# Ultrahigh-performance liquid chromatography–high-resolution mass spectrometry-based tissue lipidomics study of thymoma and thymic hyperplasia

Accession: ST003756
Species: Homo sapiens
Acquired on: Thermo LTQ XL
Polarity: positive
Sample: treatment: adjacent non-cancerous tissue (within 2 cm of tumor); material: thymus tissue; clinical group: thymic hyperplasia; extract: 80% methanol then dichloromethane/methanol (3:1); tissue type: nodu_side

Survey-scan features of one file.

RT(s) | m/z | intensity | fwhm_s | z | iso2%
1024 | 876.700 | 2.0e4 | 15 | 1 | -
1024 | 876.671 | 1.9e4 | 8 | 1 | -
1024 | 876.680 | 1.9e4 | 7 | 1 | -
1024 | 946.843 | 1.2e4 | 12 | 1 | -
1024 | 859.771 | 1.0e4 | 7 | 1 | -
1024 | 1047.867 | 1.0e4 | 14 | 1 | -
1024 | 920.826 | 9.6e3 | 14 | - | -
1024 | 961.896 | 9.3e3 | 8 | - | -
1024 | 903.881 | 9.1e3 | 9 | - | -
1024 | 241.523 | 8.5e3 | 10 | - | -
1024 | 429.340 | 7.1e3 | 37 | - | -
1025 | 923.744 | 4.0e4 | 15 | 1 | -
1025 | 871.716 | 2.4e4 | 14 | 1 | -
1025 | 902.752 | 1.4e4 | 14 | 1 | -
1025 | 851.840 | 8.4e3 | 7 | - | -
1025 | 315.457 | 8.1e3 | 9 | - | -
1025 | 238.095 | 8.0e3 | 26 | - | -
1025 | 275.212 | 7.4e3 | 8 | - | -
1026 | 858.790 | 1.2e4 | 6 | - | -
1027 | 876.850 | 5.8e4 | 5 | 1 | -
1027 | 855.741 | 5.5e4 | 13 | - | -
1027 | 198.303 | 3.2e4 | 10 | - | -
1027 | 850.728 | 1.2e4 | 8 | - | -
1028 | 955.850 | 1.7e4 | 28 | - | -
1029 | 907.770 | 5.7e4 | 15 | - | -
1029 | 874.815 | 1.4e4 | 6 | 1 | -
1030 | 944.860 | 9.7e3 | 15 | 1 | -
1031 | 918.846 | 2.3e4 | 11 | 1 | 26
1031 | 384.323 | 1.3e4 | 18 | - | -
1032 | 838.786 | 5.4e4 | 14 | 1 | 13
1032 | 198.299 | 2.1e4 | 3 | - | -
1035 | 200.174 | 1.4e4 | 8 | - | -
1036 | 384.364 | 1.5e4 | 14 | - | -
1036 | 429.390 | 1.3e4 | 36 | - | -
1037 | 957.866 | 1.3e4 | 14 | - | -
1037 | 103.429 | 1.1e4 | 7 | - | -
1039 | 100.650 | 6.8e4 | 8 | - | -
1039 | 909.786 | 3.2e4 | 12 | 1 | 18
1039 | 958.877 | 2.2e4 | 8 | 1 | -
1039 | 100.762 | 1.4e4 | 6 | - | -
1039 | 900.756 | 8.6e3 | 6 | - | -
1039 | 385.337 | 7.7e3 | 12 | - | -
1040 | 883.771 | 2.7e4 | 10 | 1 | 19
1040 | 925.760 | 2.3e4 | 12 | 1 | -
1040 | 198.306 | 1.8e4 | 8 | - | -
1040 | 429.373 | 1.3e4 | 16 | - | -
1040 | 904.803 | 1.3e4 | 8 | 1 | -
1040 | 904.875 | 1.3e4 | 9 | 1 | -
1040 | 878.789 | 1.0e4 | 11 | - | -
1041 | 853.804 | 4.3e4 | 8 | 1 | -
1044 | 384.357 | 2.8e4 | 23 | - | -
1044 | 956.862 | 1.9e4 | 29 | - | -
1045 | 900.749 | 7.9e3 | 8 | - | -
1045 | 866.817 | 1.5e4 | 15 | 1 | -
1045 | 385.340 | 7.8e3 | 31 | - | -
1046 | 200.174 | 1.1e4 | 4 | - | -
1047 | 892.831 | 2.3e4 | 17 | 1 | -
1050 | 200.178 | 9.5e3 | 6 | - | -
1050 | 102.125 | 8.1e3 | 6 | - | -
1053 | 429.394 | 1.2e4 | 8 | - | -
1054 | 959.881 | 1.4e4 | 13 | - | -
1054 | 960.908 | 7.8e3 | 6 | - | -
1054 | 876.826 | 7.7e3 | 5 | - | -
1055 | 881.834 | 2.8e4 | 12 | 1 | -
1056 | 189.102 | 6.5e4 | 41 | - | -
1056 | 384.375 | 7.8e3 | 11 | - | -
1059 | 895.849 | 8.3e3 | 15 | - | -
1060 | 384.366 | 1.5e4 | 8 | - | -
1061 | 384.335 | 3.0e4 | 15 | - | -
1061 | 200.173 | 1.1e4 | 10 | - | -
1062 | 920.862 | 2.2e4 | 13 | - | -
1062 | 894.847 | 1.4e4 | 13 | - | -
1063 | 947.880 | 9.7e3 | 13 | - | -
1064 | 444.423 | 7.4e3 | 42 | - | -
1065 | 921.865 | 1.2e4 | 11 | - | -
1066 | 946.877 | 1.2e4 | 14 | - | -
1066 | 338.335 | 8.7e3 | 14 | - | -
1069 | 908.863 | 3.0e4 | 12 | - | -
1069 | 961.897 | 2.3e4 | 11 | - | -
1070 | 120.044 | 1.5e4 | 35 | - | -
1070 | 429.391 | 1.1e4 | 17 | - | -
1071 | 934.879 | 3.6e4 | 12 | - | -
1073 | 198.303 | 1.2e4 | 7 | - | -
